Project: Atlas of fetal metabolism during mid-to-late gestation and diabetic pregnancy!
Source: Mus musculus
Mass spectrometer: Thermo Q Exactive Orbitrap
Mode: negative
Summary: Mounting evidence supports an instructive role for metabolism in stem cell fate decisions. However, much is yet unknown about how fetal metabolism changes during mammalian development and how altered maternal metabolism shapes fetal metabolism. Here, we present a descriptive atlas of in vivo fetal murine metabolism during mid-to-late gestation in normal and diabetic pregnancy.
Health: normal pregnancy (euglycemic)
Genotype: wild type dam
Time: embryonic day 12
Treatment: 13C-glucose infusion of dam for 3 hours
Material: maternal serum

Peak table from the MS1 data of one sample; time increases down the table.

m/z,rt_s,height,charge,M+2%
343.9931,26,1.9e5,-,-
167.0520,30,2.4e4,-,-
166.1077,30,2.1e4,-,-
182.8953,37,9.3e4,-,-
183.0265,37,9.1e4,-,-
182.9902,47,1.2e5,-,-
94.9913,54,1.3e4,-,-
182.9864,57,7.5e4,-,-
166.0770,64,3.2e4,-,-
182.9298,67,4.7e4,-,-
166.0305,67,2.6e4,-,-
343.9931,71,2.5e5,-,-
172.9563,74,1.7e5,-,-
154.9455,74,2.3e4,-,-
343.0618,74,2.1e4,-,-
134.9714,74,1.9e4,-,-
182.8976,78,1.1e5,-,-
183.0274,84,1.2e5,-,-
857.5149,87,4.6e5,-,-
485.4125,87,4.6e5,-,-
326.1456,87,2.8e5,-,-
77.4777,87,2.8e5,-,-
339.3249,90,5.8e5,-,-
325.3096,90,5.5e5,-,-
547.6163,90,4.5e5,-,-
428.2060,90,3.8e5,-,-
353.3405,90,3.2e5,-,-
381.3716,90,2.8e5,-,-
136.8211,90,2.3e5,-,-
281.1194,93,5.5e5,-,-
281.3715,93,5.4e5,-,-
255.2576,93,5.1e5,-,-
265.2162,93,3.7e5,-,-
70.8158,93,3.3e5,-,-
335.1507,93,3.1e5,-,-
355.2624,93,2.8e5,-,-
485.2010,93,2.8e5,-,-
121.5717,93,2.5e5,-,-
295.2260,95,5.8e5,-,-
547.1415,95,4.6e5,-,-
295.2629,95,3.9e5,-,-
310.3103,95,3.7e5,-,-
547.4126,95,3.5e5,-,-
371.1119,95,2.8e5,-,-
547.4294,95,2.6e5,-,-
70.3117,95,2.4e5,-,-
270.2064,98,5.6e5,-,-
278.2970,98,5.4e5,-,-
267.1952,98,4.7e5,-,-
343.2471,98,4.0e5,-,-
91.2426,98,4.0e5,-,-
281.2014,98,3.8e5,-,-
485.4250,98,3.8e5,-,-
401.1223,98,2.5e5,-,-
322.2373,101,5.8e5,-,-
283.2083,101,5.8e5,-,-
412.1874,101,5.7e5,-,-
283.3116,101,5.6e5,-,-
485.0068,101,5.4e5,-,-
341.2790,101,5.4e5,-,-
429.1533,101,5.3e5,-,-
255.2653,101,4.6e5,-,-
239.1276,101,4.6e5,-,-
211.1688,101,4.4e5,-,-
221.1532,101,4.2e5,-,-
251.1276,101,4.1e5,-,-
85.0278,101,3.4e5,-,-
416.1415,101,3.3e5,-,-
70.3167,101,2.6e5,-,-
235.1691,101,2.3e5,-,-
412.1743,103,5.7e5,-,-
156.1140,103,5.1e5,-,-
278.1986,103,4.8e5,-,-
309.2978,103,4.6e5,-,-
281.1247,103,3.6e5,-,-
460.1587,103,3.4e5,-,-
283.3184,103,3.4e5,-,-
227.1275,103,3.3e5,-,-
619.2865,103,3.3e5,-,-
290.2111,103,3.0e5,-,-
254.2033,103,1.9e5,-,-
480.3074,106,5.9e5,-,-
476.2756,106,5.6e5,-,-
149.0227,106,5.5e5,-,-
165.0392,106,5.2e5,-,-
306.2057,106,4.6e5,-,-
273.1695,106,4.4e5,-,-
287.2214,106,4.3e5,-,-
255.2613,106,4.0e5,-,-
210.1485,106,3.6e5,-,-
278.3014,106,3.0e5,-,-
197.1166,106,2.8e5,-,-
570.3383,106,2.6e5,-,-
241.1432,106,2.0e5,-,-
200.1275,109,5.9e5,-,-
199.1326,109,5.6e5,-,-
311.2214,109,5.5e5,-,-
433.2334,109,5.0e5,-,-
184.1327,109,4.3e5,-,-
279.1225,109,3.9e5,-,-
